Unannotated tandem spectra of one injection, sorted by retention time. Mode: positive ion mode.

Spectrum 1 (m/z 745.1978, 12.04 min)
[380.249, 1] [409.276, 1] [438.296, 2] [447.299, 1] [467.313, 2] [496.338, 1] [496.834, 1] [505.335, 1]
[679.461, 1] [725.504, 7] [725.838, 6] [726.169, 3] [726.504, 1] [737.509, 1] [743.017, 2] [743.255, 2]
[743.506, 2] [745.188, 100]

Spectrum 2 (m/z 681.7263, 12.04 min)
[173.105, 30] [216.926, 53] [226.952, 34] [453.285, 35] [468.315, 31] [482.320, 41] [665.966, 56] [666.214, 52]
[666.459, 51] [666.725, 36] [678.213, 69] [678.452, 50] [678.707, 40] [678.967, 30] [679.060, 33] [679.408, 29]
[679.458, 100]

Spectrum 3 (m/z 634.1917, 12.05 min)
[90.981, 1] [176.068, 1] [226.955, 4] [438.292, 1] [629.107, 1] [632.454, 1] [634.183, 100]

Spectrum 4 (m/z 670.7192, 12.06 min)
[226.955, 32] [475.313, 31] [504.840, 24] [582.402, 25] [656.457, 30] [656.697, 23] [666.959, 24] [667.208, 100]
[667.454, 75] [667.699, 87] [667.794, 29] [668.203, 26] [668.774, 28]

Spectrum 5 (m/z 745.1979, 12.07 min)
[117.095, 1] [380.246, 1] [409.272, 1] [438.292, 1] [447.303, 1] [467.315, 2] [496.338, 2] [525.356, 1]
[554.375, 1] [621.424, 1] [725.503, 3] [725.838, 3] [726.172, 2] [726.515, 1] [743.013, 1] [743.258, 1]
[743.509, 1] [745.187, 100]

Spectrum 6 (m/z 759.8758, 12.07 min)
[157.126, 76] [175.136, 67] [226.953, 74] [380.248, 89] [431.279, 64] [438.292, 69] [447.298, 84] [460.311, 71]
[467.314, 83] [489.329, 94] [496.333, 82] [737.504, 60] [740.254, 70] [744.839, 68] [745.182, 100] [745.527, 65]

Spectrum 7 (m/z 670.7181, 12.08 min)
[388.247, 31] [424.290, 24] [424.781, 26] [475.304, 27] [505.323, 29] [533.346, 29] [562.376, 30] [569.381, 31]
[584.400, 30] [635.430, 25] [656.196, 25] [666.469, 26] [666.713, 28] [667.208, 99] [667.462, 100] [667.704, 62]
[667.967, 23] [668.134, 41]

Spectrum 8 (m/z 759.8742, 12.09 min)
[226.957, 1] [380.249, 1] [431.282, 1] [438.295, 1] [460.311, 1] [467.315, 1] [489.323, 1] [496.333, 1]
[525.365, 1] [547.369, 1] [740.250, 1] [740.496, 1] [740.996, 1] [743.269, 1] [744.852, 1] [745.188, 1]
[745.512, 1] [759.863, 100]

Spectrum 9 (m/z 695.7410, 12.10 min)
[226.953, 5] [681.464, 16] [681.709, 19] [681.963, 17] [682.170, 2] [682.222, 10] [682.469, 4] [682.719, 3]
[692.238, 3] [692.470, 63] [692.612, 2] [692.720, 100] [692.830, 2] [692.973, 89] [693.221, 58] [693.472, 29]
[693.724, 9] [693.969, 6]

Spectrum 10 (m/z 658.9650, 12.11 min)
[158.970, 21] [216.927, 24] [226.957, 28] [389.252, 13] [409.277, 16] [438.297, 15] [447.304, 15] [525.348, 13]
[526.367, 13] [634.457, 13] [644.939, 14] [645.446, 13] [655.689, 20] [655.945, 85] [656.194, 100] [656.446, 79]
[656.702, 40] [656.945, 22]

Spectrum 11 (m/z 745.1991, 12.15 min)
[380.247, 49] [409.269, 85] [438.290, 84] [447.294, 59] [467.312, 74] [496.331, 56] [496.834, 53] [505.341, 42]
[554.374, 45] [621.418, 46] [679.460, 45] [728.986, 47] [729.238, 83] [729.488, 54] [737.500, 63] [743.012, 74]
[743.253, 100] [743.509, 98]

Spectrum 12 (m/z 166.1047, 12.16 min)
[66.038, 5] [83.065, 16] [105.051, 4] [106.068, 5] [107.064, 5] [109.077, 8] [110.087, 5] [123.094, 12]
[124.091, 100] [125.088, 6] [148.090, 10] [149.073, 4] [149.096, 6] [164.120, 6]

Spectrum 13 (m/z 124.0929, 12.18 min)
[79.059, 7] [80.056, 3] [83.065, 29] [84.068, 3] [95.054, 3] [105.046, 4] [106.067, 11] [107.065, 14]
[108.077, 2] [120.084, 6] [121.092, 21] [121.968, 2] [122.100, 49] [124.090, 100]

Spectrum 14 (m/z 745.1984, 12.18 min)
[409.270, 55] [438.292, 54] [447.292, 41] [467.310, 70] [496.333, 66] [525.351, 59] [679.462, 53] [728.991, 37]
[729.238, 61] [729.485, 47] [737.504, 43] [743.006, 42] [743.255, 78] [743.508, 100]

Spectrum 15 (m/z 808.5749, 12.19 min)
[158.966, 28] [175.137, 13] [226.953, 54] [227.955, 12] [417.267, 13] [447.294, 16] [511.335, 16] [591.402, 12]
[744.843, 25] [745.180, 31] [745.513, 21] [759.478, 15] [759.522, 67] [759.853, 100] [760.193, 78] [760.528, 51]
[760.854, 20] [789.538, 12]

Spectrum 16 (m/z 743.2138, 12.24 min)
[117.093, 60] [175.137, 37] [380.245, 64] [389.248, 37] [409.267, 40] [438.287, 44] [447.296, 67] [467.310, 99]
[467.810, 60] [496.332, 100] [505.338, 52] [525.859, 39] [554.878, 41] [621.417, 44] [729.490, 35] [737.501, 41]
[740.247, 39] [740.487, 52]

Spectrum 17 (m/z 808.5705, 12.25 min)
[99.085, 77] [226.949, 100] [243.941, 80] [417.766, 67] [518.337, 70] [562.371, 71] [620.411, 76] [759.859, 73]

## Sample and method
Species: Mus musculus
MS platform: impact
Preparation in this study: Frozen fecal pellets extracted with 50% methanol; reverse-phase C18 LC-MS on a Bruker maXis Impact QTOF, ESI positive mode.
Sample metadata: material: feces; infection phase: post; treatment: Trypanosoma cruzi infection (CL+Luc); method: LC-MS C18 positive ESI, maXis Impact; time: day 10 post-infection; extract: 50% methanol; latitude and longitude as deposited: 32.84 N, 117.26 W; health: Chagas disease (infected)
